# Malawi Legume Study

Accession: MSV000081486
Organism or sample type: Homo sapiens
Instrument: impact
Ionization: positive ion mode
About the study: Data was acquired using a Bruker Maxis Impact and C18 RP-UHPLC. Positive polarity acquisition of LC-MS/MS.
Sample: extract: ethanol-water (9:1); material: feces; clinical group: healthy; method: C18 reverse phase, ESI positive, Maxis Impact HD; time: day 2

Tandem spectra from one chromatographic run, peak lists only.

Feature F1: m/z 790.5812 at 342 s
90.9772 20
117.0918 18
157.0304 26
158.0595 21
168.0371 55
173.1314 17
184.0743 71
233.1603 19
241.0744 17
266.1506 19
330.0426 20
340.2927 19
364.2314 22
366.9912 18
488.3230 27
573.0511 26
605.7912 31
627.5358 22
641.1799 30
711.2678 18
771.2952 22
790.5834 100

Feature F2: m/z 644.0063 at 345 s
98.9832 6
154.9315 6
172.9230 8
172.9434 13
195.9462 7
251.9506 7
310.3146 8
317.0644 26
369.3454 7
384.0465 9
462.0483 9
539.2629 19
557.2874 23
580.3101 10
587.5381 9
593.3226 12
596.1617 7
623.0615 9
624.0460 7
630.3380 6
641.4887 7
644.0118 100

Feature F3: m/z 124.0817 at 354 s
83.0612 100
84.0426 95

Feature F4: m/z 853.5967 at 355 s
136.9340 53
140.9014 48
161.1304 65
186.1129 47
223.9344 71
255.2929 39
284.9211 37
286.9886 100
294.9226 37
322.0338 35
339.1123 34
418.0185 47
421.1046 47
421.3199 45
429.1576 34
458.8607 48
462.7797 35
499.5122 34
563.1616 52
592.1581 48
592.5275 44
767.1238 39

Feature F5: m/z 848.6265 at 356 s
117.0895 100
184.0746 56
214.0739 43
233.1694 44
252.0755 41
301.2041 44
318.1905 46
337.1038 44
365.0623 50
384.0194 44
397.2861 57
417.2610 43
462.9714 50
480.2154 43
525.2206 61
531.6432 50
565.2308 44
604.0638 52
713.0530 43
741.1561 59
754.0297 72
812.2401 46

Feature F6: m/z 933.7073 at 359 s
243.0888 5
261.1016 5
319.1920 5
337.2043 49
338.2076 15
339.2125 2
343.2215 14
355.1544 2
355.2155 100
356.2188 22
357.2217 2
359.2092 2
373.2255 13
374.2353 2
635.4559 82
636.4605 38
637.4611 8
639.4429 6

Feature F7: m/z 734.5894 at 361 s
86.0970 3
124.9934 3
184.0724 100
185.0724 6
205.0958 2
225.0071 3
236.9319 3
255.2094 3
336.9409 3
341.2272 3
353.1893 3
367.0770 3
367.7647 3
435.1702 3
446.2915 4
508.3901 3
525.2376 3
576.3234 3
648.8054 3
673.2124 3
685.8768 3
731.6017 7

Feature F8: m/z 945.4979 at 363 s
219.9702 8
232.1241 13
281.0964 7
286.1796 7
289.0216 7
307.2232 10
318.2985 10
319.8424 7
385.2840 8
455.2309 7
468.2496 7
509.0263 9
511.2923 8
542.1290 10
568.9539 8
569.3165 8
603.1124 7
606.7163 8
799.4382 9
881.4589 9
895.4427 8
945.5071 100

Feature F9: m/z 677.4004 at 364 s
87.0428 15
95.0528 10
116.0038 9
175.1172 9
184.0729 13
276.9673 8
338.1040 7
393.1960 8
496.6848 8
515.3186 9
536.5316 17
536.5750 9
537.2778 8
538.3445 8
538.5082 11
538.5469 10
539.5164 10
540.5352 7
607.5378 7
632.3587 7
675.4987 8
677.4068 100

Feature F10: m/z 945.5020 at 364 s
85.0567 2
105.1099 2
129.0550 4
175.1467 2
185.1675 2
185.9907 2
189.9414 2
221.0014 2
231.1224 10
232.1263 4
239.0876 3
353.0128 2
402.2899 3
483.2953 2
506.2429 2
569.3196 3
800.4636 6
803.0399 2
853.4549 2
858.8838 3
922.5262 2
945.5010 100

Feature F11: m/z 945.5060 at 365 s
121.0865 6
129.0969 5
232.1342 5
248.0892 7
248.1376 4
257.1047 8
279.0225 5
287.0042 7
384.2868 6
396.2373 5
476.2666 5
543.1926 5
563.4946 5
570.3274 6
646.9607 5
799.4542 7
802.8784 7
829.6450 6
885.0374 5
942.0224 5
943.0268 5
945.5023 100

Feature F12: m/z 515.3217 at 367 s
98.1009 8
101.0693 6
118.0856 7
146.9823 10
195.0969 6
221.1324 7
257.1449 11
313.2728 8
336.0559 8
337.2206 6
348.2145 6
355.0569 6
403.2752 7
413.8022 10
441.2581 6
451.2399 7
459.2481 29
467.1924 6
490.5499 7
513.3005 6
513.4750 8
515.3177 100

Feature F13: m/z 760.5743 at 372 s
124.9992 5
175.0939 3
184.0445 9
184.0740 100
185.0800 4
201.1591 2
237.0948 3
329.1860 2
329.2045 2
337.9090 2
339.2921 3
340.2103 3
352.8068 2
475.1626 3
554.8681 2
592.8109 3
683.3757 2
685.1921 2
743.3971 3
757.5614 2
758.4472 2
760.5848 43

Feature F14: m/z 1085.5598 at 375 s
85.0304 6
85.0649 16
114.0612 5
147.0629 11
213.1129 100
216.1333 5
231.1204 55
239.0843 5
259.1217 5
359.1644 7
377.1844 14
383.2820 15
384.2838 7
393.1773 10
401.1894 4
539.2258 12
613.3996 6
650.2594 5
686.2872 6
802.7023 5
906.5648 6
1083.7554 5

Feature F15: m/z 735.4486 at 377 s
115.9074 3
125.0012 8
133.0848 2
166.0453 3
168.0750 2
184.0728 100
185.0772 13
198.9733 2
304.2507 2
359.1244 3
382.1229 2
408.7197 3
631.3972 3
689.4565 5
696.1014 3
703.4586 2
731.5985 3
732.5442 4
732.6090 6
733.5551 2
733.6224 3
735.4549 30

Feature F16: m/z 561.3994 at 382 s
104.1065 9
115.0763 8
128.9555 8
140.0685 9
164.9319 7
181.0815 7
183.0385 10
242.2833 11
251.0273 8
258.9234 8
274.0911 9
314.0285 9
315.1348 9
330.1780 9
339.2386 14
403.8682 11
405.3066 9
437.1631 9
487.7676 8
550.8114 11
559.3708 11
561.3960 100

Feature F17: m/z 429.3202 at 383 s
82.9454 7
86.0366 5
124.0760 10
132.9847 9
163.0088 10
184.0734 5
226.9506 12
252.1698 6
255.2144 5
298.1732 7
331.1844 5
338.1728 6
343.1653 6
355.2119 8
358.2456 16
401.2369 7
411.8610 11
411.9985 7
414.2704 7
427.2345 7
427.3661 6
429.3188 100

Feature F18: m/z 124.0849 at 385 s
83.0574 1
84.9581 3
124.0866 100

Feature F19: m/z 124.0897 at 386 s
83.0426 2
90.0220 4
102.0362 3
124.0878 100

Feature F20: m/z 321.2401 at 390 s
93.0712 6
134.0122 6
136.9387 8
159.0080 8
195.1186 9
216.0184 5
236.1048 10
271.0202 7
297.7018 7
297.8786 7
298.0406 6
301.2074 5
318.1526 9
318.1922 11
318.6838 5
321.2368 100

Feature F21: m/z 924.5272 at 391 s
85.0665 6
129.0588 13
153.0576 6
213.1129 82
214.1214 17
231.0902 7
231.1233 100
231.1589 6
232.1244 11
260.9751 7
271.2431 10
355.0349 5
377.1839 18
383.2800 13
401.2934 14
512.9008 6
529.3351 5
613.3814 6
735.6050 5
741.4396 5
759.4532 6
922.0189 8

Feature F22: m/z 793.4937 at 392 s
87.0414 4
88.0474 6
168.0351 4
184.0777 23
336.2911 4
337.1038 10
341.2869 5
481.2384 7
516.0898 4
520.4924 9
533.4325 6
536.6078 4
537.4847 6
538.4521 5
538.5167 28
539.5155 7
666.1692 5
690.8766 4
705.0640 5
722.0291 6
747.4933 7
793.4910 100

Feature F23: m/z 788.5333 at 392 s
87.0406 11
125.0009 6
148.9872 6
168.0367 5
169.0077 6
184.0733 100
185.0778 14
273.1616 5
286.0939 5
327.1154 7
335.0006 7
412.8015 5
420.9576 5
457.2284 7
524.4680 7
747.5012 8
773.5712 8
784.4826 5
784.5716 5
785.6254 7
786.5767 17
788.5421 30

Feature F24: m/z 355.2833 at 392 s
80.9503 6
81.0687 7
82.9465 6
117.0717 9
138.0873 10
139.0162 7
164.9289 10
166.0959 7
188.1935 14
196.1000 7
223.0912 7
236.1202 7
269.0667 5
296.2776 5
309.9897 5
313.2945 11
321.1720 8
331.3142 11
349.3106 6
353.2476 11
353.2720 8
355.2796 100

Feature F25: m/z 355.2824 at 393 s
75.0286 6
95.0149 4
118.0882 8
125.0591 6
132.0988 8
183.9878 7
229.0028 6
239.2403 6
265.2576 4
297.0291 5
297.2991 8
299.1811 6
301.1391 5
306.9832 5
322.0412 5
332.3062 9
337.1969 5
345.1837 6
351.3187 5
353.1539 9
353.2711 13
355.2807 100

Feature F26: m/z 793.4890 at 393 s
111.0467 7
176.9969 6
184.0760 22
203.1378 7
308.2950 7
326.3073 11
337.1038 11
427.2550 6
455.8075 7
502.3594 6
517.0312 6
536.5148 7
537.5008 9
538.5196 31
548.9609 6
585.3912 8
612.8578 7
616.4469 7
689.4412 9
734.0551 8
747.4906 15
793.4893 100

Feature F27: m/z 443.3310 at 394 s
120.0522 6
122.1037 4
123.1126 4
125.0692 4
159.0099 5
165.0919 11
174.9824 5
177.1642 12
183.0552 5
213.1640 5
223.9517 5
253.0936 5
267.9318 4
271.1494 9
356.9343 5
396.0781 5
423.3987 8
424.3737 7
425.5227 6
441.3130 10
441.3763 13
443.3325 100

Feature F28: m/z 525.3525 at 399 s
80.0384 10
88.0390 11
105.1114 8
125.0025 8
155.0128 10
168.0426 9
184.0814 7
233.0824 10
303.1802 14
329.1971 9
341.3059 33
354.2999 18
367.1306 8
421.2739 15
494.3431 12
509.3152 8
509.4077 13
510.4180 16
522.2897 8
523.2325 7
523.4709 10
525.3521 100

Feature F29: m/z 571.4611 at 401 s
89.0582 49
120.9675 16
133.0865 87
153.0553 17
177.1111 50
181.1037 16
234.2289 18
263.9426 23
265.1671 18
277.1875 20
282.2746 21
283.1712 17
331.8863 17
371.2289 100
372.2344 45
386.1320 15
420.1863 15
479.3395 29
508.8958 16
514.2226 18
553.4489 44
571.4559 62

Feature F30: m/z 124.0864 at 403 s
123.0937 11
123.9569 1
124.0866 100

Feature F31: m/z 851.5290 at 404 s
86.0663 8
87.0445 8
154.0562 6
211.9110 7
260.0776 6
286.9964 7
287.9905 8
455.1159 9
465.2306 7
503.2457 8
507.1420 7
515.4040 9
517.0764 9
571.2800 7
662.2147 10
784.4977 8
805.5328 16
806.5184 11
838.6797 7
847.6124 8
849.5840 11
851.5315 100

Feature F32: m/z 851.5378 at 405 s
83.0477 5
177.0331 6
178.1119 6
184.0691 7
233.1573 6
244.0672 5
286.9955 7
378.2802 5
452.9813 5
456.1246 6
476.2312 6
690.4445 6
748.4880 5
766.8766 5
805.5215 8
806.5370 6
847.5804 14
847.6260 13
848.5304 7
848.5863 7
849.5936 8
851.5322 100

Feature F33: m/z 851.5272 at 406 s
88.0498 8
127.0758 7
146.9749 12
174.0209 7
203.1315 7
228.9519 6
254.1491 6
337.1171 9
343.1548 6
399.9227 6
450.2240 7
487.0059 7
496.1339 7
503.1677 6
575.3730 6
578.5389 6
584.2537 6
805.5212 19
847.5824 6
848.5569 12
848.6161 9
851.5308 100

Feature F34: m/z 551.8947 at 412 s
87.0349 36
117.0914 49
118.0957 37
159.1189 26
165.0348 44
175.1317 100
186.1216 62
207.9997 27
213.7886 29
215.1387 48
224.0504 34
234.1683 26
302.2116 31
331.2249 29
369.3315 47
379.1083 38
414.0449 27
416.2243 31
538.9727 43
543.3912 47
545.9016 36
548.3099 34

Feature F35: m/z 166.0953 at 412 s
81.0405 5
90.9414 4
90.9748 5
102.9748 7
107.0115 8
124.0873 94
125.0701 7
139.0565 6
150.0679 7
151.0113 6
166.0986 100

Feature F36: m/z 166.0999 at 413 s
84.9605 9
97.0072 5
107.0612 5
109.0011 3
123.0629 6
123.0811 4
123.9887 3
124.0384 4
124.0866 33
125.0696 4
125.9467 4
125.9884 3
148.0854 9
149.0917 3
151.0161 3
162.0058 3
166.0975 100

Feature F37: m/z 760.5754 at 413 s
124.9985 5
184.0731 100
185.0737 9
697.4683 3
760.5822 26

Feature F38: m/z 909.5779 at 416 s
87.0464 14
88.0496 7
146.9930 8
244.0854 6
264.2607 6
376.2130 7
388.1048 6
441.2531 12
480.9120 8
488.9639 8
489.3213 7
709.4832 6
734.4526 6
745.2784 8
776.5420 8
863.5886 13
872.9554 7
905.5610 8
905.6338 11
906.5806 8
907.3842 6
909.5805 100

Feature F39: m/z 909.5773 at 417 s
87.0413 7
99.0797 7
145.0866 4
203.1229 4
238.2516 4
286.9950 4
288.9215 4
299.1459 4
408.2226 6
495.8082 4
652.6368 5
749.1659 6
783.0430 4
783.5526 5
805.5304 7
841.4769 6
842.5107 4
863.5407 5
864.5681 8
905.6290 6
906.6322 6
909.5732 100

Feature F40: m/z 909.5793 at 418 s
167.9734 5
206.9999 6
210.8672 5
286.9794 7
326.0818 6
402.2182 5
409.1775 6
540.8447 5
565.3700 5
583.3059 5
595.9230 5
637.3994 5
660.4682 6
746.4722 5
775.6920 5
781.5624 5
842.5159 5
863.5884 5
864.5770 11
905.6010 15
906.6122 8
909.5782 100

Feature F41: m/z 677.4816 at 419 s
89.0592 8
117.0915 9
141.9876 8
157.1094 8
184.0736 19
250.2594 9
256.2605 7
299.2236 7
309.1298 9
365.1441 11
520.9405 9
521.5140 11
535.4674 10
536.5399 76
536.8055 10
537.4882 19
537.5384 19
538.5164 100
539.5284 26
675.5435 10
675.9297 9
677.4780 65

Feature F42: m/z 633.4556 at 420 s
117.0406 8
125.1109 5
150.1339 4
168.0701 7
184.9778 5
197.0388 6
264.2722 10
274.0903 8
292.0898 7
314.8525 6
343.1392 4
382.1174 5
393.2006 7
399.0027 5
437.2261 5
494.4960 29
495.0215 5
495.4936 8
521.1558 5
630.5115 11
631.4102 10
633.4529 100

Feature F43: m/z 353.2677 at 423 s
99.0589 5
99.1115 5
161.1047 7
184.0715 6
197.0810 6
216.8798 5
230.1395 7
265.2546 5
269.0973 5
286.9672 5
289.2426 7
295.1509 5
310.1476 6
313.3011 6
329.2872 5
331.2968 14
334.3168 10
338.3426 11
351.1298 5
351.1769 9
351.2257 14
353.2648 100

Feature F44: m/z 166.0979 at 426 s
107.0591 8
122.0971 6
124.0855 77
125.0737 12
150.0641 7
166.0966 100

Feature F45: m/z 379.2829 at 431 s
123.0652 6
179.0946 7
193.0845 9
199.0024 7
201.0752 8
208.9128 5
209.8183 6
213.1336 6
295.1465 7
315.2213 10
329.9654 7
332.3006 6
337.2066 13
341.2917 5
360.3284 9
377.3160 14
379.2822 100

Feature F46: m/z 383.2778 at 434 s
81.0678 6
109.0623 5
122.0327 5
131.9712 4
133.1031 4
137.0948 4
151.1123 5
234.7847 4
245.9389 4
246.9735 3
282.2376 4
322.1702 4
324.0511 4
326.2191 5
367.2704 4
367.3281 4
374.1646 7
381.1208 7
381.1700 8
381.3412 3
383.2758 100

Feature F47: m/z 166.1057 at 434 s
102.9722 7
122.0798 8
123.0830 9
124.0858 100
125.0712 7
142.9654 7
149.0879 9
150.0651 7

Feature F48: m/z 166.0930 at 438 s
84.9593 4
85.0393 5
124.0868 100
125.0708 4
125.0871 5
138.1009 5

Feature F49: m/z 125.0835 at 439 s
83.0586 25
84.0451 15
106.0621 12
107.0540 17
115.9632 11
123.0031 20
125.0846 100

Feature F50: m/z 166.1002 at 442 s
84.0458 11
124.0878 76
125.0796 6
143.9972 6
148.0850 15
150.0667 7
166.0980 100

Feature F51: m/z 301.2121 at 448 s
83.0863 2
86.1030 2
97.0678 3
98.0997 3
123.1119 3
126.1025 4
139.1097 4
139.1448 2
169.0782 2
209.1147 3
223.1369 3
238.2359 2
240.2337 5
245.0652 3
257.2523 11
258.2529 27
259.2593 9
275.2563 5
276.2626 11
277.2323 3
282.2503 6
301.2127 100

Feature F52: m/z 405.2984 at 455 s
106.9660 10
123.0810 12
133.0841 10
162.9903 9
163.9750 11
165.0882 10
169.9314 6
183.1074 6
198.0822 10
267.1054 6
281.1065 9
288.1491 8
297.0543 12
337.1081 7
339.2217 11
344.1502 9
358.0963 10
360.3049 7
360.3677 6
389.1756 7
403.3204 27
405.2975 100

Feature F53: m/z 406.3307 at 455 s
80.0244 8
164.0847 9
184.0712 9
193.0874 7
196.1667 8
283.0500 6
349.1552 10
349.1982 11
360.3304 25
364.0307 6
366.1881 7
369.1336 9
369.2243 6
406.3324 100

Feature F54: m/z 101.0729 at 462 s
100.0749 25
100.1133 20
101.0715 100

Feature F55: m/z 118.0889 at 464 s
94.9460 13
112.9671 4
118.0857 100

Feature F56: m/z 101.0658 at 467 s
100.0757 22
100.1105 22
101.0699 100

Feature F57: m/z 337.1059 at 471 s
129.9239 5
184.8828 3
198.0766 3
206.0555 3
219.0583 3
249.1094 2
300.1399 4
306.8680 2
335.1027 4
335.1511 3
335.2979 6
335.3576 4
337.1049 100

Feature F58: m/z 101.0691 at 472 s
88.9968 4
101.0699 100

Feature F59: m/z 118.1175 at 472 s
89.0834 100
101.0591 93

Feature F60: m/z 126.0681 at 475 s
83.0429 7
85.0390 9
85.0638 11
118.9651 7
124.0833 7
126.0649 100

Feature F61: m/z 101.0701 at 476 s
89.0024 5
101.0712 100

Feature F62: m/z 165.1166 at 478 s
83.0570 8
93.0676 7
101.1147 11
106.0654 7
107.0620 7
123.0898 6
124.0873 100
125.0670 9
125.0901 7
136.0882 9
148.0900 6
165.1143 78

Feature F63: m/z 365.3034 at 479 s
149.0277 10
158.9671 10
163.1504 14
179.0648 8
184.0728 15
206.9264 7
218.8528 7
226.9521 27
234.0831 8
241.1055 11
251.0694 9
252.2528 10
261.1389 10
307.2068 8
310.1730 8
326.3449 7
363.1618 10
363.1902 10
363.2617 11
365.3010 100
